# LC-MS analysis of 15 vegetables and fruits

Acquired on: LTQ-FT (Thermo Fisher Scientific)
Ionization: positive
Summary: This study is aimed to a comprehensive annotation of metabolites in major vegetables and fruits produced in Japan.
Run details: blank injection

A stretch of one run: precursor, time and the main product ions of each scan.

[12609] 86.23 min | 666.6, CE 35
215.3	27
269.0	16
291.4	31
313.3	18
353.2	28
354.1	24
357.4	15
379.3	16
386.8	23
399.2	34
407.3	17
445.2	19
490.0	16
502.2	27
515.5	35
576.4	23
593.2	23
595.3	24
607.1	26
610.0	16
615.0	15
624.7	39
630.6	26
631.6	21
648.3	100
649.3	77
657.6	18
666.5	32

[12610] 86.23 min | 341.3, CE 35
307.3	10
325.2	100

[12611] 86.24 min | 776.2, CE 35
266.9	58
280.9	96
281.9	50
283.1	92
298.8	27
327.0	30
341.2	39
355.2	40
357.1	62
370.2	44
413.5	22
419.4	25
429.0	59
431.3	41
444.8	65
460.5	23
469.2	21
481.5	33
500.9	21
503.5	29
504.8	92
505.5	24
533.6	33
544.1	30
557.6	21
725.5	29
742.7	100
759.3	21

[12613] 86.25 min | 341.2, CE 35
134.9	5
247.2	8
305.2	4
323.2	100

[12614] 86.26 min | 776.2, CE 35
281.0	59
282.1	24
325.3	13
328.1	9
341.1	44
356.1	20
371.0	15
372.0	17
397.1	10
415.8	10
428.9	31
430.1	24
445.0	12
446.0	14
463.5	14
502.8	32
503.7	64
518.7	11
519.7	8
635.2	10
644.6	10
678.7	12
713.3	9
727.3	18
741.2	78
741.8	100
758.5	20
759.4	52

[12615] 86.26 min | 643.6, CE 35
318.3	37
319.4	12
321.7	20
325.2	10
335.4	100
336.4	26
337.2	13
362.3	13
367.5	12
402.8	21
415.0	10
419.1	12
425.0	10
481.5	20
483.4	10
515.3	12
553.5	13
555.3	11
569.5	16
581.6	19
583.6	23
601.4	10
607.0	29
615.4	11
624.1	14
625.5	59
626.8	47
643.9	11

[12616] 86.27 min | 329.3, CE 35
187.2	4
214.9	4
229.0	6
249.2	5
250.9	7
252.9	6
283.2	14
293.2	6
311.1	100
312.1	5

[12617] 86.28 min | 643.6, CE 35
221.0	17
273.2	14
295.2	21
299.2	21
308.3	36
314.9	18
335.3	15
337.5	22
445.0	16
449.6	30
467.1	24
470.2	22
487.8	32
535.2	14
555.0	18
573.6	31
586.5	16
589.7	16
590.9	17
598.2	23
606.1	61
608.9	39
609.6	22
616.5	16
622.7	16
626.3	100
627.3	48
635.1	15

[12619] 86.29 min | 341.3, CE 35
121.0	5
135.0	6
247.2	9
323.2	100

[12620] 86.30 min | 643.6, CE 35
249.5	7
307.2	8
308.5	7
309.3	14
335.4	100
336.5	30
341.3	15
361.0	11
367.1	10
446.9	7
452.7	18
510.3	8
523.3	7
550.0	7
554.7	8
581.2	8
583.2	12
585.4	11
597.2	29
602.3	7
607.1	25
621.0	16
622.9	19
623.8	23
625.2	58
626.2	25
628.1	27
643.6	13

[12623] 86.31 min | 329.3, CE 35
142.8	4
187.1	7
215.1	6
229.1	4
249.3	5
251.0	9
253.1	9
255.1	5
283.2	10
287.5	5
293.3	7
297.1	7
311.1	100
312.1	6

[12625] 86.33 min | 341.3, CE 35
135.0	5
247.2	7
323.2	100

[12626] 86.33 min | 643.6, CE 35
209.3	25
221.1	22
236.9	33
280.9	19
305.2	21
321.6	24
334.4	31
335.4	50
336.4	100
356.2	16
381.1	16
391.9	27
399.3	45
410.7	27
446.5	29
485.6	33
490.2	16
513.3	31
553.1	20
555.3	45
582.8	30
586.4	16
596.9	64
607.2	24
611.4	22
619.8	24
625.6	92
643.5	90

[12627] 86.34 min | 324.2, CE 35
268.1	100

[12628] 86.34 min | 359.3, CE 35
251.2	15
265.2	10
323.5	5
341.2	100

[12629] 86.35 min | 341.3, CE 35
248.2	8
300.7	5
323.3	7
324.3	100

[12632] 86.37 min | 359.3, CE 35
187.0	4
233.5	4
251.2	16
265.2	8
341.3	100
344.0	6

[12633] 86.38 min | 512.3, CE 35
209.5	22
261.3	31
279.4	17
283.2	20
293.6	12
316.9	44
327.8	22
337.1	28
338.1	14
355.3	31
377.5	31
379.2	19
380.4	16
384.4	21
390.4	13
396.3	13
400.7	16
451.5	22
456.5	22
463.1	36
466.4	38
467.5	28
476.5	40
488.9	37
493.3	25
494.3	90
495.1	100
503.9	25

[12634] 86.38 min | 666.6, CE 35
311.3	8
327.1	11
337.0	12
347.1	8
369.3	11
371.8	9
389.4	8
395.5	8
399.2	15
421.2	12
469.2	24
469.9	8
480.9	11
495.5	10
535.0	11
588.0	12
590.7	8
602.2	8
607.4	8
622.4	8
625.9	9
626.9	23
631.6	9
634.7	8
637.0	14
649.4	100
650.3	23
658.8	13

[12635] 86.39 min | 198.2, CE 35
66.9	15
68.8	41
70.8	11
71.9	13
78.9	27
80.9	43
83.0	88
85.9	14
92.9	31
94.9	40
96.9	100
99.9	34
107.0	49
109.0	9
110.1	11
111.0	33
114.0	26
120.9	39
124.0	13
125.0	15
128.0	39
134.9	8
138.0	8
142.0	11
156.1	20
163.1	15
180.0	18
181.1	12

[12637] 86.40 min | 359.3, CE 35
197.1	4
251.3	23
265.2	13
323.3	7
341.2	100

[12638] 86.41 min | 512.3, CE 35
151.0	20
171.0	27
254.4	12
279.2	43
284.3	13
297.3	11
308.5	23
327.4	14
335.5	59
340.1	14
354.9	14
371.2	11
410.4	10
413.9	15
431.4	27
435.3	13
449.4	14
452.9	21
453.6	22
465.9	11
466.7	17
469.4	14
475.2	11
480.9	28
494.0	100
494.9	71
495.7	11
502.8	20

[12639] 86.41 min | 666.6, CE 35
256.8	10
279.3	9
297.3	11
312.5	34
320.2	10
331.3	7
371.1	13
385.3	14
389.3	13
394.8	7
403.2	11
406.6	7
426.9	6
453.0	6
461.5	10
483.3	8
531.2	8
536.4	9
553.5	12
579.4	8
593.3	7
594.4	12
625.7	21
631.7	10
632.8	9
643.6	16
649.5	100
658.2	12

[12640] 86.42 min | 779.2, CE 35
283.0	23
284.2	40
314.7	32
349.1	31
356.2	45
358.0	23
372.3	38
421.4	23
452.8	23
494.5	54
503.0	22
505.1	40
505.9	60
520.1	43
574.6	26
616.5	46
617.4	33
630.0	28
646.5	24
695.6	22
724.5	48
732.5	32
733.6	31
742.7	29
743.7	100
760.7	73
761.5	85
779.3	36

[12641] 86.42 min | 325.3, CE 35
109.0	4
213.2	4
247.2	11
268.0	28
269.1	100
293.0	17
307.1	38

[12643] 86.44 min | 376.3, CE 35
122.7	9
152.8	9
169.0	11
172.9	6
179.0	8
199.3	4
210.1	7
231.1	4
234.1	4
265.2	4
282.1	5
285.2	9
305.5	17
307.4	5
308.6	9
318.5	15
327.2	19
330.3	7
331.0	5
335.3	27
341.2	100
345.0	25
357.8	26
358.4	92
359.4	25
366.9	7

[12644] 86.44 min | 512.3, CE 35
206.0	14
208.2	10
254.1	16
264.2	10
267.0	16
273.2	9
295.3	13
323.0	15
328.1	21
337.1	16
339.4	16
353.3	21
365.3	8
366.4	10
368.5	13
384.2	11
391.1	11
425.3	20
447.8	15
449.5	8
452.5	15
463.3	20
466.1	9
470.8	30
489.9	44
494.3	100
495.2	74
512.4	8

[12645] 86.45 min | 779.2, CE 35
250.0	19
280.8	34
281.9	41
283.2	34
305.2	21
341.0	17
342.3	21
344.0	29
371.5	32
381.4	20
430.2	33
431.0	27
432.2	24
504.8	30
506.1	45
507.5	20
518.4	39
527.4	34
612.7	18
647.1	27
715.7	24
719.5	18
735.2	60
742.8	23
743.6	100
757.3	27
759.7	33
761.3	38

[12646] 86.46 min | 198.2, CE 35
66.8	19
68.8	48
70.9	11
72.0	20
78.9	23
80.9	56
82.9	100
85.0	12
85.9	21
92.9	44
95.0	45
95.9	10
96.9	99
99.9	31
106.9	61
111.0	41
113.9	28
121.0	65
124.0	9
125.0	27
128.0	28
135.1	19
139.0	10
142.1	13
156.1	18
163.1	12
180.0	19
181.1	15

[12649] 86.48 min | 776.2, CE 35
249.1	8
250.8	7
267.2	6
280.9	57
297.0	7
298.9	7
309.4	5
341.1	22
354.9	22
371.0	18
429.0	56
445.0	27
503.1	66
553.2	6
688.3	7
713.5	6
740.6	100
757.3	31
757.9	10
767.4	6

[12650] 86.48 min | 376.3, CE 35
121.1	7
122.9	11
124.9	15
128.8	15
134.9	6
164.9	10
190.2	7
221.3	6
233.2	5
243.5	6
247.3	12
250.1	8
305.3	68
308.4	33
317.0	11
319.3	6
320.3	5
326.6	17
327.2	32
332.4	15
341.3	100
345.6	10
347.5	8
357.2	6
358.2	65
358.9	27
359.5	12
367.4	7

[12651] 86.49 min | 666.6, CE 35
249.2	16
279.0	16
295.9	23
303.1	21
307.2	14
313.1	31
338.6	16
345.1	24
395.1	19
406.8	23
413.1	18
417.1	26
423.3	14
442.2	17
449.7	30
472.4	19
546.3	14
577.6	22
578.3	26
603.0	48
606.3	20
609.4	49
613.1	29
621.4	98
631.1	18
636.6	19
643.9	23
649.4	100

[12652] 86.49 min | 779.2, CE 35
225.0	42
293.2	43
325.0	57
328.0	55
341.8	45
342.9	48
372.1	68
374.1	36
431.9	92
446.9	91
470.4	37
504.0	83
513.5	50
544.6	85
571.3	41
583.3	37
645.2	94
649.5	54
693.6	51
710.8	47
732.3	46
733.1	38
743.4	100
751.9	77
760.0	42
761.4	67
762.3	45
779.5	83

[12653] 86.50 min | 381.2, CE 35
308.3	53
337.4	4
363.3	100

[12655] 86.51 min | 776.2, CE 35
248.9	16
250.9	8
269.1	7
281.1	72
296.9	9
299.0	15
341.0	34
354.9	25
358.5	6
370.9	36
428.9	70
445.0	27
502.2	9
502.9	62
519.0	10
556.4	5
625.5	5
648.6	7
657.8	7
723.5	6
734.8	10
740.2	45
740.8	100
751.7	9
757.4	13
758.1	9
758.9	15
776.1	14

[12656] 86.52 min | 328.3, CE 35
214.0	4
250.2	8
282.3	7
292.2	7
309.6	7
310.2	100

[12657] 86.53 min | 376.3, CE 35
134.9	6
164.1	7
176.1	6
179.2	6
183.2	6
190.6	5
211.0	9
225.1	10
247.1	10
255.3	6
256.2	5
267.0	5
276.2	14
289.3	8
305.4	35
306.3	8
308.2	13
319.3	7
325.1	9
327.3	34
330.0	11
332.8	9
334.5	12
341.2	100
345.1	12
358.1	70
359.0	81
367.3	9

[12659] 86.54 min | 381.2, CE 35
293.2	5
308.3	43
335.3	4
339.7	7
353.2	4
363.2	100

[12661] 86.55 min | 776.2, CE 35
264.9	6
266.9	7
281.0	38
316.7	5
325.2	7
340.9	24
355.0	17
371.0	18
429.1	31
445.0	18
503.1	54
519.0	10
635.2	5
731.5	6
740.5	100
757.4	12

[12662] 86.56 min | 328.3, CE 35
214.1	6
250.2	6
282.2	9
292.3	6
310.1	100

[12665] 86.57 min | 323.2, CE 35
104.9	6
120.8	7
122.9	4
163.0	4
167.1	5
169.0	12
183.1	12
197.1	11
227.2	8
235.0	4
245.2	10
247.3	4
265.1	6
268.2	100
277.1	6
287.1	5
305.1	32

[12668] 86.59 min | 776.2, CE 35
248.8	22
267.0	28
268.8	20
281.2	77
282.2	23
283.1	73
355.2	37
356.0	26
357.2	30
358.6	24
371.0	68
372.2	19
373.0	57
429.1	41
430.2	31
447.0	45
503.2	49
504.8	100
520.8	26
559.3	21
628.1	18
674.9	27
707.6	37
719.4	39
740.7	32
742.1	39
742.7	58
760.0	24

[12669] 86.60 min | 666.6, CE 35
255.0	11
305.2	10
319.2	14
329.6	9
337.2	10
371.2	16
397.3	9
414.6	12
445.1	26
457.4	20
471.4	9
537.5	15
541.3	21
564.6	8
579.2	17
603.5	10
607.6	15
610.5	33
622.4	14
623.4	7
629.4	17
631.1	42
632.3	10
635.4	37
637.7	12
642.6	7
648.5	100
649.8	20

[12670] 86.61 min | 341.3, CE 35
307.3	7
325.2	100

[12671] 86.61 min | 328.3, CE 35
214.1	6
250.2	6
282.2	6
297.1	4
310.2	100

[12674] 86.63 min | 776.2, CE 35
249.2	11
252.1	17
267.2	18
268.1	22
281.0	34
282.2	26
296.7	17
299.7	12
341.2	20
355.3	11
371.4	47
372.1	20
429.0	50
429.9	29
445.7	12
502.9	45
503.9	45
520.2	14
553.2	11
647.1	10
659.0	15
671.6	11
732.1	20
740.4	34
741.4	100
742.0	36
759.4	33
767.5	26

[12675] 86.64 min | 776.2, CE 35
267.1	29
273.0	19
281.0	100
282.7	62
297.1	12
298.6	27
314.2	12
341.1	32
355.1	34
356.1	18
357.2	17
371.0	31
373.1	31
416.9	14
429.2	11
430.9	18
447.0	19
503.2	30
504.3	20
505.1	37
519.6	15
589.3	12
730.9	13
731.7	17
741.4	50
742.0	13
742.7	82
759.9	32

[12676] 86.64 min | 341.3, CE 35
307.2	7
325.2	100

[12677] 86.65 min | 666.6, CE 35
211.1	20
267.0	13
311.2	29
319.2	31
341.1	11
354.1	11
378.4	36
387.1	22
394.9	22
441.8	22
462.2	22
492.4	15
505.2	13
506.1	15
530.7	14
537.4	24
557.5	29
572.1	12
576.1	18
589.3	17
593.2	26
604.5	38
621.2	14
625.6	15
630.2	59
647.9	78
648.8	100
666.5	19

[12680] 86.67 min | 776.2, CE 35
249.0	16
270.2	10
281.0	64
282.1	27
341.3	18
355.1	9
356.1	11
371.0	25
372.0	16
388.8	9
408.3	12
429.4	24
430.2	38
445.0	24
446.0	20
472.4	11
503.3	54
504.1	41
519.8	20
549.2	14
600.9	12
675.0	9
730.4	15
736.1	10
741.3	100
741.9	84
758.5	42
759.5	37

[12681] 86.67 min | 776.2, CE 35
250.9	12
266.1	31
267.1	27
269.0	24
280.9	70
282.1	35
283.1	63
296.8	20
299.0	36
343.4	21
355.2	50
356.0	26
357.1	16
371.2	14
371.9	19
430.9	48
445.7	33
447.0	31
461.2	14
503.1	34
504.4	45
505.2	56
522.3	13
587.5	19
635.3	13
685.6	13
742.4	100
759.3	14
